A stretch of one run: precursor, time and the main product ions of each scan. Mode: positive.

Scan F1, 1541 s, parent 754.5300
peak	m/z	intensità [%]
1	289.235	13
2	311.159	8
3	338.027	12
4	417.305	9
5	466.020	9
6	466.754	8
7	546.846	14
8	551.094	15
9	571.517	28
10	626.215	20
11	693.310	10
12	695.148	100
13	695.738	50
14	708.226	17
15	710.359	23
16	726.930	9
17	736.175	26
18	736.724	19

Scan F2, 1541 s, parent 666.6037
peak	m/z	intensità [%]
1	370.010	21
2	409.078	21
3	430.107	29
4	461.181	24
5	469.045	24
6	506.345	33
7	542.386	43
8	552.445	31
9	562.414	20
10	588.033	42
11	599.101	29
12	600.469	27
13	609.736	22
14	624.274	100
15	639.132	28
16	648.733	41
17	649.914	62
18	653.378	24

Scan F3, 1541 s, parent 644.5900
peak	m/z	intensità [%]
1	325.145	24
2	343.394	15
3	346.050	31
4	349.202	27
5	357.222	53
6	459.476	19
7	474.355	46
8	488.202	15
9	513.340	15
10	516.206	18
11	533.198	15
12	575.802	17
13	581.337	21
14	600.389	17
15	608.214	19
16	608.807	15
17	626.074	100
18	627.046	34

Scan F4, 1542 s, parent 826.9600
peak	m/z	intensità [%]
1	503.008	27
2	515.368	26
3	546.300	52
4	549.512	27
5	552.414	42
6	643.440	63
7	700.995	35
8	708.567	79
9	745.720	59
10	765.907	33
11	781.144	69
12	781.946	70
13	783.199	37
14	785.700	61
15	790.941	76
16	793.567	48
17	808.198	40
18	808.811	100

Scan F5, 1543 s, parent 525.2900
peak	m/z	intensità [%]
1	217.071	11
2	258.156	10
3	290.912	11
4	362.715	15
5	379.155	11
6	382.248	12
7	394.789	13
8	397.346	11
9	409.346	18
10	453.328	23
11	469.312	11
12	481.162	41
13	489.378	20
14	493.112	10
15	495.405	10
16	497.537	35
17	507.215	100
18	508.250	13

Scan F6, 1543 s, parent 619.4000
peak	m/z	intensità [%]
1	389.371	16
2	419.333	24
3	437.408	22
4	461.230	18
5	469.486	24
6	480.488	28
7	483.238	24
8	494.221	19
9	519.265	17
10	531.311	27
11	545.396	35
12	573.132	35
13	576.307	51
14	577.213	16
15	591.597	19
16	600.930	100
17	601.860	29
18	611.739	45

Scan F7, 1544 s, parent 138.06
peak	m/z	intensità [%]
1	68.917	2
2	82.107	8
3	94.907	21
4	96.057	100
5	96.919	13
6	110.030	11
7	111.042	6
8	121.055	21
9	123.104	16

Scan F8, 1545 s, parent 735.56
peak	m/z	intensità [%]
1	301.307	35
2	318.368	26
3	369.059	41
4	373.244	26
5	408.907	22
6	415.265	32
7	419.126	38
8	474.407	64
9	521.583	34
10	560.412	22
11	567.438	23
12	571.353	25
13	577.475	43
14	589.239	34
15	589.966	36
16	607.502	26
17	647.986	24
18	717.204	100

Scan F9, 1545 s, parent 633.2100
peak	m/z	intensità [%]
1	311.295	22
2	324.083	21
3	344.186	18
4	361.246	18
5	407.299	17
6	419.198	33
7	457.242	16
8	486.312	18
9	487.297	18
10	505.216	34
11	506.196	21
12	507.738	24
13	587.125	27
14	589.480	38
15	597.346	29
16	605.211	29
17	614.240	20
18	615.218	100

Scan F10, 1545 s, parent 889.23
peak	m/z	intensità [%]
1	419.093	41
2	508.284	35
3	529.289	22
4	538.284	32
5	545.257	44
6	586.206	16
7	593.439	48
8	597.151	50
9	603.193	17
10	606.984	29
11	608.213	40
12	619.119	62
13	622.675	30
14	636.833	59
15	761.132	54
16	828.471	16
17	845.285	30
18	870.938	100

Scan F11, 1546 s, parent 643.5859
peak	m/z	intensità [%]
1	266.256	31
2	279.262	24
3	287.200	27
4	307.069	23
5	399.324	48
6	441.905	26
7	487.173	27
8	507.342	23
9	514.987	30
10	516.069	35
11	540.472	36
12	574.897	60
13	576.613	32
14	599.412	38
15	607.009	24
16	624.819	54
17	625.341	46
18	626.287	100

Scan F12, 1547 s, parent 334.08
peak	m/z	intensità [%]
1	205.165	8
2	245.117	11
3	247.193	9
4	272.087	8
5	274.078	7
6	274.965	10
7	288.150	16
8	289.167	23
9	289.888	12
10	291.318	8
11	292.068	10
12	298.144	15
13	305.257	10
14	306.163	22
15	315.229	66
16	316.145	100
17	317.172	14
18	319.166	8

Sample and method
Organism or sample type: Spheciospongia vesparium
Acquired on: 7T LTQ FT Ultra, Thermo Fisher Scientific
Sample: material: seawater dissolved organic matter extract; setting: near-shore hard bottom reef; method: reverse phase LC, positive ESI, FT-ICR; treatment: exhalent seawater
Study: MetaboLights MTBLS281 - GNPS Sponge exhalent seawater contains a unique chemical profile of dissolved organic matter
